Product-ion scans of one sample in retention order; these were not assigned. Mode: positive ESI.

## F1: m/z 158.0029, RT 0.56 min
78.9972 78
97.0077 371
106.9920 404
125.0026 999
128.0193 29
130.0169 34
134.9725 21
148.0181 26

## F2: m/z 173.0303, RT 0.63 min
97.0078 22
99.0033 95
122.0193 529
132.0037 130
149.9405 22
150.0144 999
173.0302 29

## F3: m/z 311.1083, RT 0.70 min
80.9480 39
143.0041 30
161.0155 510
179.0261 765
227.0566 919
245.0672 999
268.0831 58

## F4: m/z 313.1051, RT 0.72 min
80.9480 527
138.9065 34
145.0011 29
161.0156 79
163.0126 450
179.0261 135
181.0231 700
196.8652 56
227.0566 77
229.0536 864
245.0672 86
247.0642 999
270.0800 60

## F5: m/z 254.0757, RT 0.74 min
121.0650 22
134.0715 37
134.0965 25
148.0866 28
169.9922 59
170.0237 27
188.0024 40
188.0346 999
206.0452 538
211.0506 27
222.1487 44
254.0764 240

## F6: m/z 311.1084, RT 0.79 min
80.9480 65
82.9451 21
143.0042 25
161.0156 413
179.0262 698
227.0567 820
245.0673 999
268.0834 40

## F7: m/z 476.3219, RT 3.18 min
91.0543 225
119.0856 236
150.1278 999

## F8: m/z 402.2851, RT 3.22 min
91.0543 231
119.0856 253
150.1278 999

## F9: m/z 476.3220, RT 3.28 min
91.0542 230
119.0856 246
150.1278 999

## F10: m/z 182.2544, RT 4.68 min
83.0856 622
100.1120 999

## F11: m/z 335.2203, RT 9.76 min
81.0701 87
85.1013 67
93.0700 65
95.0856 118
101.0597 64
105.0700 65
107.0856 90
109.1012 96
111.0805 42
119.0856 72
121.1012 95
123.0805 55
123.1168 51
131.0856 46
133.1013 76
135.0805 42
135.1168 57
145.1012 66
147.1169 80
159.1169 66
161.1326 62
173.1324 59
253.1956 44
271.2057 114
289.2156 72
299.2006 57
317.2108 117
335.2191 999

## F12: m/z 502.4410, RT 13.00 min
334.2533 999
446.3786 735
502.4439 508

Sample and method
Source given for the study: environmental samples
Acquired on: Q Exactive
Material: aerosol filter extract
Title: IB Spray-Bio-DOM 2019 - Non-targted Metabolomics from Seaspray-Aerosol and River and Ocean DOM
